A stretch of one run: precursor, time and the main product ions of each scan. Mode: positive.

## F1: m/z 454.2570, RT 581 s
strong (>30%): 149.0694 151.1068 173.0558 176.0919 193.1029 215.1082 256.0678 275.9314 284.9492 309.1829 313.2212 327.1479 337.1485 372.1849 409.2094 413.2126 413.2628 413.2812 417.3133 421.7343 436.2621 437.0283

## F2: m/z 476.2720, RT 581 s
strong (>30%): 97.0396 123.0869 147.0996 155.0660 188.1234 224.0928 291.1516 292.0816 300.0587 302.1741 310.1879 313.8283 332.9253 347.2255 372.2266 377.1984 395.0320 405.2776 447.2491 458.2955 459.3063 459.3635

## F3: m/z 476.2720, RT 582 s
strong (>30%): 107.0460 141.0938 174.0654 264.1722 279.0844 281.0611 287.1155 292.9442 303.2249 317.2235 318.2320 335.1171 377.2602 394.1961 395.2248 414.2468 436.1635 436.2376 437.2310 441.3391 448.7253 460.1716

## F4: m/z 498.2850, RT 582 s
strong (>30%): 125.0981 171.0075 193.0427 201.0927 236.1723 243.1127 255.0198 256.0847 261.1244 305.1507 321.1454 341.1031 354.3365 357.2100 369.7707 375.7997 413.3469 416.1677 458.2274 458.2462 459.1237 480.2906

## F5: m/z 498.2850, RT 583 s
strong (>30%): 89.0566 107.0836 145.0877 148.9452 160.1224 163.0803 209.1034 210.1639 224.9150 254.9771 305.2411 323.1733 334.7037 352.2905 356.2955 371.1667 399.0659 423.2619 439.1797 458.2084 460.3055 464.1923

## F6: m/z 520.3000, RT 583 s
strong (>30%): 89.0667 133.0831 167.1256 187.1478 202.9941 236.0884 243.1214 245.0701 273.0786 276.1042 294.2561 305.1526 315.9609 351.0994 367.2982 436.2404 440.2693 469.7115 474.1009 479.0398 479.1187 503.4100

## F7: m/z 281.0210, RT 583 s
strong (>30%): 95.0813 108.0913 111.0718 198.9383 224.0468 239.1772 240.2362 267.1635
medium (5-30%): 79.0580 83.0884 158.0904 194.0736 194.0861 195.0981 198.1941 200.1358 203.0401 207.0557 207.1188 220.0547 236.1476 237.1499

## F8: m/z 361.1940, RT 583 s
strong (>30%): 129.0192
medium (5-30%): 111.0071 111.0135 139.0030 185.0819
weak (<5%): 130.0262

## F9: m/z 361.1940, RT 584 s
strong (>30%): 129.0186
medium (5-30%): 111.0087 139.0043 185.0809

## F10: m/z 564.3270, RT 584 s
strong (>30%): 99.9943 168.9850 177.1202 201.1221 233.0615 238.1283 309.0570 322.1729 373.2259 377.2230 377.2534 402.3041 441.8072 446.1023 461.2656 467.0260 483.8234 505.4212 510.7200 525.0134 549.4919 550.0082

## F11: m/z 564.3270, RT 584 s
strong (>30%): 89.0614 133.0827 173.0965 265.0997 288.1217 313.1484 332.1035 375.2348 397.9866 441.7980 456.1510 482.8610 512.7994 523.0491
medium (5-30%): 177.1072 224.1623 462.1286 470.3398 475.1887 482.0909 522.1187 537.4927

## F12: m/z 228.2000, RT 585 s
strong (>30%): 88.0741 88.0814 102.0921 116.1113
medium (5-30%): 55.0519 69.0693 71.0516 74.0654 77.0412 93.0715 95.0878 99.0510 100.9608 102.0846 103.0889 109.1053 116.1044 130.1282
weak (<5%): 71.0452 79.0410 85.0674 97.1061

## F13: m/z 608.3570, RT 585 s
strong (>30%): 99.8640 133.0837 146.1016 178.1180 207.0717 251.3143 331.1205 341.0467 355.2028 357.1096 396.1688 406.8997 416.1987 462.8474 481.0396 481.2220 489.1456 497.7016 501.9528 563.1433 596.8334 600.2768

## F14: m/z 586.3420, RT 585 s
strong (>30%): 124.0782 131.0757 133.0872 177.1172 225.1918 240.8910 249.2654 257.1541 323.0462 330.2228 373.1833 394.7873 413.1330 474.2376 504.2578 515.9255 523.3997 534.3933 536.4279 541.4037 550.4306 561.4164

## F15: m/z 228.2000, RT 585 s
strong (>30%): 88.0772 102.0908
medium (5-30%): 57.0691 69.0688 74.0607 79.0567 83.0548 102.1003 103.1001 107.0844 111.0808 115.1309 116.1080 116.1167 128.1455 130.1232 139.1107 145.0682 158.1534
weak (<5%): 71.0532 85.1023 145.1046

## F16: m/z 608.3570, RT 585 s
strong (>30%): 200.0976 234.0751 249.1438 253.2318 263.1552 320.2211 352.8483 355.0890 367.2842 371.1670 400.2025 405.1013 425.0555 448.0400 495.1270 514.3707 527.2521 529.3707 563.1300 572.2171 574.3033 591.3751

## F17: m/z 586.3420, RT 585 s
strong (>30%): 117.0942 131.0714 145.1144 175.0533 175.1094 179.1064 256.9033 281.9872 307.0037 309.2083 317.9666 328.2099 356.2512 359.9311 371.7885 447.0170 460.3849 487.2392 504.9857 549.4327 552.3681 583.7005

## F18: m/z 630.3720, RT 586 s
strong (>30%): 133.0908 166.0979 188.1081 191.0039 253.2089 279.1306 351.2158 370.7564 420.5026 505.2352 511.3348 514.3783 525.2939 527.1489 551.2228 586.8619 590.0898 591.0562 591.2888 594.2719 597.2640 601.4540

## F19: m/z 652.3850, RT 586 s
strong (>30%): 205.0556 219.9644 247.1684 258.0718 327.1357 373.3099 417.3017 431.8808 434.8348 435.1706 460.2153 471.1628 476.2215 500.1674 520.9794 541.3686 583.3979 588.2462 590.1007 624.3600 640.1472 641.0399

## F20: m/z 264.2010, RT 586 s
strong (>30%): 83.0494 105.0717 121.1000 165.0271 180.1402 221.1163 221.1305 222.1316 234.1241 235.1361 248.0578 249.0673
medium (5-30%): 123.0460 133.0988 149.0246 194.1612 220.1157 222.0977 222.1898 231.1070 248.1015 250.0762

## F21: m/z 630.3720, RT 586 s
strong (>30%): 131.0680 195.1066 222.1357 239.1404 316.9219 357.1727 379.1255 387.1354 410.1096 416.1744 416.2513 417.3181 419.2553 419.7803 449.3105 507.1319 527.3922 541.3240 554.3082 602.3260 618.5184 618.5572

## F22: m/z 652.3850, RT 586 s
strong (>30%): 102.0667 159.1038 226.1814 230.0501 277.1169 282.2290 285.2643 286.1157 327.9621 345.0862 345.2778 375.1429 400.1302 464.1688 539.6072 571.1489 586.2789 610.0768 611.4064 616.2311 644.8535 647.8288

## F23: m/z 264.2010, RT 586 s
strong (>30%): 95.0922 123.1134 148.0884 164.1525 165.8824 207.1001 221.1166 222.1292 235.1325 249.0604 249.1488
medium (5-30%): 117.0721 121.0229 138.0966 149.0166 161.0466 166.1269 194.1646 207.0264 236.1490 237.1269 262.1667

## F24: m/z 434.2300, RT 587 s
strong (>30%): 118.9271 138.0627 141.0892 150.1326 171.0289 196.0711 224.1111 225.1669 235.0926 248.1806 252.0681 274.0267 293.2310 295.2195 295.2335 313.2048 331.1818 345.1719 373.2292 390.3038 394.1911 394.2082

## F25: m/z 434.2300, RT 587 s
strong (>30%): 163.1496 194.1517 208.1341 318.1676 338.2262 340.1990 347.2170 347.2529 353.1432 374.1708 388.3116 393.1576 394.1901
medium (5-30%): 133.0946 197.0794 269.1819 283.1898 284.9637 285.1433 345.1686 353.1797 398.1985

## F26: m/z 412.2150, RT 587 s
strong (>30%): 371.1652
medium (5-30%): 91.0532 122.0955 142.1283 187.0620 210.1448 239.1720 243.1885 248.7552 297.0394 299.1734 308.1287 312.3025 315.1023 330.1397 330.2279 331.1259 354.2477 371.2277 372.1571 372.2074 373.1428

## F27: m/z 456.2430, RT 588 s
strong (>30%): 99.9824 127.1109 155.0913 159.1090 199.1727 211.1134 237.1744 314.1737 338.1692 348.3603 399.1913 415.2115 438.3905 439.1951 448.2709
medium (5-30%): 97.0694 276.1411 333.9792 353.2254 353.3044 422.1880 438.1096

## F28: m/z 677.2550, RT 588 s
strong (>30%): 129.0635 195.0680 281.1038 385.1675 453.1765 539.7086 548.2120 582.2367 591.2320 619.0107 625.2444 625.2770 626.2502 634.2536 634.7490 635.2466 643.2602
medium (5-30%): 227.1454 367.1349 372.2321 625.7416 634.7656

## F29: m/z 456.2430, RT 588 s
strong (>30%): 139.0711 149.1012 154.1622 161.1197 172.0928 184.1229 204.1516 236.0257 240.1120 313.2893 357.1952 376.3210 379.1894 396.1407 399.1768 399.2757 400.7084 415.1295 415.1750 415.2209 421.1130 439.2932

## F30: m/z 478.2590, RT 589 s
strong (>30%): 77.0404 91.0517 111.1216 163.0202 168.1098 191.0167 229.1036 276.1589 287.2025 289.1519 292.2399 351.2299 417.2778 419.2439 420.2695 426.9988 433.1535 436.2508 437.0189 437.2428 438.9510 443.4085

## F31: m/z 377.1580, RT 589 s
strong (>30%): 341.2116
medium (5-30%): 80.9488 138.1019 140.1058 149.0284 149.1324 150.1010 164.9317 167.9781 181.1532 196.2170 215.1227 215.1843 277.1534 299.1871 301.2242 305.1732 305.1960 319.2308 333.2060 337.1780 341.1937

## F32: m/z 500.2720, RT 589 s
strong (>30%): 227.0962 235.0188 268.9702 303.2173 331.1527 366.9665 377.1411 377.1541 379.1750 382.8469 407.1127 429.3052 459.0363 459.2476 460.2183
medium (5-30%): 96.9282 125.0026 317.2341 390.8914 409.1396 457.3753 481.2245

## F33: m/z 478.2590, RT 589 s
strong (>30%): 97.1011 133.9875 156.1387 175.1060 201.0132 210.0512 214.9431 225.0847 280.8941 290.1552 331.1138 351.1317 363.7654 375.1942 389.3137 417.3618 433.1903 435.0701 437.2189 438.1873 443.2991 478.2531

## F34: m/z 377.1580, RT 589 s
strong (>30%): 341.2120
medium (5-30%): 80.9501 107.0912 120.0796 121.1027 131.0864 177.1282 218.1702 261.1841 263.2080 269.1796 277.2141 319.2182 331.1855 336.2049 336.2332 337.1881 337.2167 340.3101 341.1836 342.2125 360.2358

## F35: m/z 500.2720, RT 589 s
strong (>30%): 110.0382 117.0897 121.0692 123.0324 133.0960 158.9064 195.0292 203.0665 228.0736 237.1086 246.1418 247.1225 253.1872 289.1658 320.2711 366.3182 377.1504 378.1585 385.6783 441.3358 464.1953 483.2969

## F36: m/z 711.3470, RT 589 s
strong (>30%): 711.3570
weak (<5%): 207.0647 234.0734 234.1167 305.1269 312.8234 313.2776 333.0899 343.1871 369.1301 370.2766 399.2318 413.0798 432.1780 595.2532 624.6718 627.9932 628.2108 665.0987 671.3625 676.4448 688.4064

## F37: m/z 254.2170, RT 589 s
strong (>30%): 172.1670 172.1753
medium (5-30%): 74.0633 75.0270 88.0757 102.0921 156.1003 173.1701 173.1815 188.9712 204.9992
weak (<5%): 93.0704 95.0835 102.9767 107.0911 111.0812 164.0730 172.1408 194.9798 206.0183 212.1533 213.0501

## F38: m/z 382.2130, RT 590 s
strong (>30%): 100.1095 142.1557 145.9628 149.0614 198.1196 199.1471 201.0605 243.2036 254.8866 267.1255 295.1544 295.1703 299.8857 300.0996 300.1726 301.0816 320.2031 321.1658 337.0713 341.1960 343.2328 364.1999

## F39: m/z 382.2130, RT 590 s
strong (>30%): 109.1055 121.0345 121.0649 123.1149 129.0153 151.0713 153.0243 200.2298 202.0687 206.0165 214.0329 225.1005 240.9953 241.0158 243.1428 245.1426 257.1626 298.3486 341.2204 342.1612 342.2329 355.1512

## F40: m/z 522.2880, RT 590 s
strong (>30%): 100.0741 138.1240 161.1366 197.1434 201.0128 222.0807 236.1749 237.1295 262.2621 276.0195 333.1790 371.1613 388.2169 407.2580 419.8767 441.1361 441.2164 447.7216 465.8389 482.0573 486.2422 487.3218

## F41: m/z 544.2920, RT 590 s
strong (>30%): 188.9946 218.9290 318.2477 338.2087 358.2402 442.3054 464.1898 465.3061 466.3391 498.9412
medium (5-30%): 284.1620 286.0386 321.1335 341.0701 363.8885 383.9337 404.1156 426.2004 457.2237 500.1042 503.2521 535.0493

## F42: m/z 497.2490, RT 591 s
strong (>30%): 148.0481 171.1066 280.1721 288.1905 289.0365 306.1612 339.1463 371.1693 411.0385 414.8164 415.2665 416.1067 439.2796 456.3113 457.2448 461.1803 479.3274 481.2323
medium (5-30%): 115.1111 182.1180 204.9108 283.1678

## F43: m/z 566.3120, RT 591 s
strong (>30%): 121.0645 158.0972 171.0441 196.1628 241.1414 283.2483 316.1719 359.1305 364.0028 367.1642 374.8594 419.2924 433.2193 439.1274 443.1279 443.8089 449.0981 453.2146 460.9581 491.3809 498.2024 499.1681

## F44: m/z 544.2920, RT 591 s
strong (>30%): 83.0895 102.0636 216.1275 255.0378 268.1133 278.1471 302.1658 320.1242 323.2385 351.1415 362.2006 387.4063 412.4757 423.2894 445.2994 465.7784 479.2741 498.8592 500.2950 508.2739 527.3100 544.2915

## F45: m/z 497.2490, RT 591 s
strong (>30%): 74.0979 81.0763 102.0941 138.1288 173.1497 187.0543 191.9943 215.1751 227.2036 242.0403 265.1750 292.1626 299.2006 309.1385 400.4002 416.3904 470.3812
medium (5-30%): 235.1346 280.1154 283.1705 330.3222 375.1085

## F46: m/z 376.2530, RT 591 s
strong (>30%): 341.2069
medium (5-30%): 143.1135 147.1215 163.1190 177.1022 192.9969 193.1202 194.0901 194.8323 205.1638 207.1367 229.1995 231.1751 234.1822 245.2373 247.2054 249.1357 266.1615 277.1892 291.8614 336.1913 358.3461

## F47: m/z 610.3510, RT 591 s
strong (>30%): 469.3469 469.3647 610.3449
medium (5-30%): 137.1315 213.1142 240.2351 275.1830 326.9855 339.1744 349.1352 356.0789 439.1385 467.2622 470.3474 470.3763 482.3741 494.3089
weak (<5%): 139.0786 227.1972 237.8182 369.1475 440.1274

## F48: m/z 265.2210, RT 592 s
strong (>30%): 79.0544 84.9602 95.0261 98.0646 109.1034 136.1117 140.1095 142.1230 149.0195 149.0285 190.1310 203.2115 207.0381 207.0485 208.0338 209.0350 222.0548 223.9827 236.1180 236.1372 237.9942 251.1332

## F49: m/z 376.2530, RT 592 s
strong (>30%): 211.0847 218.1275 231.1862 278.1944 305.1635 335.1801 339.2677 341.2106 341.2217
medium (5-30%): 165.1444 175.1486 177.1049 185.1337 195.1466 206.1159 277.1849 279.2144 284.1482 301.2260 317.2408 336.1673 359.2605

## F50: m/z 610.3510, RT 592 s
strong (>30%): 469.3447 469.3578
medium (5-30%): 211.1199 213.1052 249.0494 251.1355 262.2048 340.1591 382.1949 397.0968 411.2838 413.8608 467.2440 470.3568 470.3712 519.3066 528.0135 543.3309 547.2312 564.2650 575.3786 593.0978

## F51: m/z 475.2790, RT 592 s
strong (>30%): 89.0564 123.0733 124.0877 124.0984 134.9436 198.8728 202.0519 233.1109 237.1185 263.9929 283.0966 344.1993 351.1635 352.1424 377.2512 419.1427 429.1175 434.2159 434.3004 435.1732 457.2893 460.1379

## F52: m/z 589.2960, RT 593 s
strong (>30%): 144.0739 179.1174 185.0712 200.0721 217.0959 272.2029 287.1536 290.2180 315.2732 329.1413 342.9080 356.6792 387.9348 407.2051 428.2031 507.0890 508.8487 527.4509 556.3507 561.4345 571.2240 581.3573

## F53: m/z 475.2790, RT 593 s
strong (>30%): 145.0214 155.1769 189.0625 190.1275 196.1060 233.1597 235.0951 245.1218 250.8955 293.1378 298.9685 311.3113 313.1994 333.1682 358.2283 373.1440 421.8411 433.2217 434.2811 435.2366 439.2398 442.2543

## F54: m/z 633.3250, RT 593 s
strong (>30%): 166.0913 215.0990 254.1379 271.1664 287.1441 290.0130 351.9427 459.2859 465.3441 546.9701 575.1977 584.1856
medium (5-30%): 169.8414 180.1498 288.9327 319.2260 367.2093 529.2719 559.0759 565.4746 589.2500 617.2274

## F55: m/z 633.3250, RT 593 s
strong (>30%): 153.0509 166.0885 187.1127 240.1412 348.0065 366.2320 446.0822 455.2496 477.2934 501.1935 572.1136 593.7581 601.6831
medium (5-30%): 89.0602 112.1044 239.9352 274.1447 371.2033 424.1865 458.8280 587.0517 603.8266

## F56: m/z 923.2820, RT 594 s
strong (>30%): 923.2762
weak (<5%): 171.0396 265.1176 311.1685 355.0905 395.1682 410.2028 413.1183 462.2455 471.1652 542.2943 693.9618 717.0844 753.9063 776.9760 822.9759 828.3429 869.9138 877.1506 877.4691 887.8016 906.8469

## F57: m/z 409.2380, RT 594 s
strong (>30%): 112.1138 194.0882 210.2017 242.0744 253.1258 265.1244 294.3121 295.0939 299.0679 312.1747 322.2885 368.1767 369.1939
medium (5-30%): 158.1173 187.0119 210.1854 237.0896 262.1750 263.1292 264.1847 281.1561 326.3481

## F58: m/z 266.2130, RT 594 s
strong (>30%): 98.9818 98.9875
medium (5-30%): 67.0559 81.0719 95.0837 112.0890 112.9748 119.0304 123.0809 123.1168 137.1036 140.1149 140.1467 149.1236 179.0873 182.0993 184.1649 188.1067 193.0763 207.0294 209.0294 236.1487

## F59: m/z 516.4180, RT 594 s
strong (>30%): 498.4318 498.4496
medium (5-30%): 89.0609 123.0824 167.0640 205.1234 209.0464 263.1602 275.2015 310.6946 331.1346 344.9462 381.0380 387.2267 397.3423 425.2997 438.3320 475.1687 482.3180 498.4734 499.4173 499.4379

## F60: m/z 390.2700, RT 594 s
strong (>30%): 144.9536 175.0038 191.1059 207.1122 209.1346 220.1347 222.1818 222.1939 229.1067 263.1451 268.1072 277.1790 289.2735 301.0272 309.1909 309.8861 349.1448 349.1708 349.2163 350.2065 369.1729 373.1650

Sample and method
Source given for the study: cover crops
Preparation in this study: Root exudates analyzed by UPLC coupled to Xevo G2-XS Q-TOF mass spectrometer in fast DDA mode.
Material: root exudate
Title: CoverCrop RootExudates LCMS/MS DDA
Accession: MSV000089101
